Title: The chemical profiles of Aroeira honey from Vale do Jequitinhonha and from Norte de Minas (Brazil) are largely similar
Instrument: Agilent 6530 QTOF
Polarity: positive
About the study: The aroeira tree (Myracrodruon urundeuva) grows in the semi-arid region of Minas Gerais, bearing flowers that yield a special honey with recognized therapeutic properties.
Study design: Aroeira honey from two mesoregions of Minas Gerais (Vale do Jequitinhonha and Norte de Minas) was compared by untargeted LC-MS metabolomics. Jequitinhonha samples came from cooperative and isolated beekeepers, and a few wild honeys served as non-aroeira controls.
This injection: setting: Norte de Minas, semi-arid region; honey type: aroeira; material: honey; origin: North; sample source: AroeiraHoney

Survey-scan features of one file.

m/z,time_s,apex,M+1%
120.907,424,1.0e3,-
395.185,424,1.4e3,-
116.072,424,1.3e3,-
382.145,424,1.2e3,-
317.114,424,1.1e3,-
260.094,425,9.8e2,-
163.065,425,1.1e3,-
367.149,426,1.2e3,-
100.957,426,1.5e3,-
121.085,426,1.1e3,-
329.139,426,1.1e3,-
446.202,427,2.8e3,-
193.930,427,1.3e3,-
289.155,427,1.2e3,-
132.081,427,3.1e3,-
149.060,427,1.5e3,-
243.120,428,2.2e3,-
279.159,428,1.3e3,-
512.373,429,2.1e3,-
309.097,429,1.4e3,-
513.375,429,1.2e3,-
137.058,429,1.1e3,-
313.119,429,9.6e2,-
104.059,429,2.1e3,-
107.049,429,1.4e3,-
194.121,429,1.3e3,-
441.801,430,1.4e3,-
268.146,430,1.3e3,-
276.123,430,3.3e3,-
382.148,430,1.9e3,-
145.076,430,1.6e3,-
338.195,430,1.0e3,-
100.933,431,1.7e3,-
176.071,431,1.6e3,-
129.102,431,1.2e3,-
161.062,431,9.7e2,-
128.951,431,3.0e3,-
447.207,431,1.1e3,-
170.997,431,1.1e3,-
345.108,432,1.3e3,-
134.097,433,1.6e3,-
141.003,433,1.6e3,-
315.154,433,1.3e3,-
248.129,434,1.8e3,-
137.964,434,1.3e3,-
109.101,434,1.2e3,-
140.953,434,1.3e3,-
292.119,434,1.2e3,-
144.081,434,1.1e3,-
265.025,435,1.4e3,-
207.033,435,1.0e3,-
123.116,435,1.7e3,-
141.958,435,1.5e3,-
152.980,435,1.4e3,-
192.102,435,1.2e3,-
162.113,435,1.2e3,-
105.036,435,1.1e3,-
216.979,435,1.1e3,-
149.059,436,2.6e3,-
329.172,436,1.9e3,-
117.058,436,3.9e3,-
122.968,436,1.5e3,-
127.073,436,1.3e3,-
133.052,437,4.0e3,-
166.086,437,2.1e3,-
315.158,437,1.4e3,-
132.045,437,1.3e3,-
144.101,437,1.2e3,-
311.132,437,1.1e3,-
175.086,437,1.0e3,-
231.083,437,9.8e2,-
247.107,437,9.7e2,-
395.182,438,1.8e3,-
286.157,438,1.4e3,-
133.102,438,9.8e2,-
160.075,438,3.6e3,-
191.117,438,3.2e3,-
124.077,440,3.6e3,-
101.039,440,3.2e3,-
109.045,440,2.9e3,-
111.061,440,2.3e3,-
286.154,440,1.0e3,-
167.050,441,4.1e3,-
123.060,441,2.4e3,-
138.964,441,1.7e3,-
222.024,441,1.3e3,-
135.081,441,1.2e3,-
153.091,441,4.2e3,-
389.180,441,2.0e3,25
100.935,441,1.1e3,-
249.046,441,1.0e3,-
445.800,442,1.5e3,-
166.958,442,1.4e3,-
124.964,442,1.0e3,-
124.993,442,1.1e3,-
309.124,442,9.6e2,-
509.177,443,2.0e3,38
247.110,443,1.5e3,-
365.105,443,1.6e3,-
126.969,443,1.1e3,-
128.144,444,3.0e3,-
121.029,444,2.2e3,-
176.070,444,1.4e3,-
140.955,444,1.4e3,-
258.171,444,2.3e3,-
234.150,444,1.7e3,-
173.108,444,1.5e3,-
185.113,444,1.3e3,-
334.140,444,1.0e3,-
311.136,445,1.4e3,-
135.048,445,1.2e3,-
248.126,445,1.1e3,-
305.112,445,1.1e3,-
124.042,445,1.1e3,-
145.080,445,9.6e2,-
145.076,445,1.0e3,-
190.087,446,3.0e3,-
130.087,446,1.2e3,-
393.299,446,1.4e3,-
396.185,446,1.2e3,-
313.121,446,1.1e3,-
133.065,447,1.1e3,-
149.059,447,3.6e3,-
154.050,447,3.5e3,-
152.979,447,1.5e3,-
161.060,447,1.3e3,-
223.065,447,1.1e3,-
176.107,448,4.0e3,-
395.182,448,4.0e3,-
389.180,448,1.8e3,-
140.959,448,1.2e3,-
144.101,448,9.7e2,-
129.104,449,1.1e3,-
322.132,450,1.4e3,-
310.094,450,1.5e3,-
114.066,450,9.9e2,-
119.089,450,9.7e2,-
121.085,450,9.6e2,-
185.111,451,1.8e3,-
189.077,451,1.1e3,-
146.061,451,2.3e3,-
300.180,451,1.5e3,-
111.045,451,1.2e3,-
124.961,451,9.8e2,-
102.944,451,9.6e2,-
347.125,452,9.9e2,-
322.202,452,2.8e3,-
308.111,452,1.5e3,-
267.128,452,1.3e3,-
317.115,452,1.0e3,-
236.150,452,9.8e2,-
373.184,453,3.9e3,-
109.029,453,1.0e3,-
137.060,454,2.5e3,-
165.055,454,2.1e3,-
127.040,454,1.8e3,-
150.113,454,1.6e3,-
327.108,454,1.4e3,-
314.130,454,1.1e3,-
311.130,454,1.0e3,-
302.197,454,1.0e3,-
110.976,454,2.4e3,-
545.124,454,1.5e3,-
258.174,454,1.2e3,-
109.066,455,1.5e3,-
502.194,455,1.4e3,-
351.081,455,1.3e3,-
393.296,455,1.1e3,-
151.030,455,9.6e2,-
365.103,456,1.3e3,-
100.959,456,1.1e3,-
260.090,456,9.7e2,-
136.075,457,2.6e3,-
141.958,457,1.5e3,-
279.161,457,1.4e3,-
202.086,457,1.5e3,-
227.126,457,1.1e3,-
315.157,458,1.7e3,-
126.950,458,1.0e3,-
134.096,458,1.4e3,-
167.032,458,1.0e3,-
127.040,459,1.7e3,-
298.097,459,1.5e3,-
234.147,459,1.5e3,-
201.123,459,9.8e2,-
105.035,459,9.7e2,-
398.180,460,1.8e3,-
116.932,460,1.5e3,-
309.120,460,1.0e3,-
153.139,460,4.0e3,-
291.135,460,1.8e3,-
135.079,460,1.6e3,-
193.929,460,1.5e3,-
154.974,460,1.1e3,-
114.092,461,1.5e3,-
207.032,461,9.8e2,-
312.144,461,2.1e3,-
351.083,461,1.4e3,-
294.134,462,3.2e3,-
334.125,462,1.9e3,-
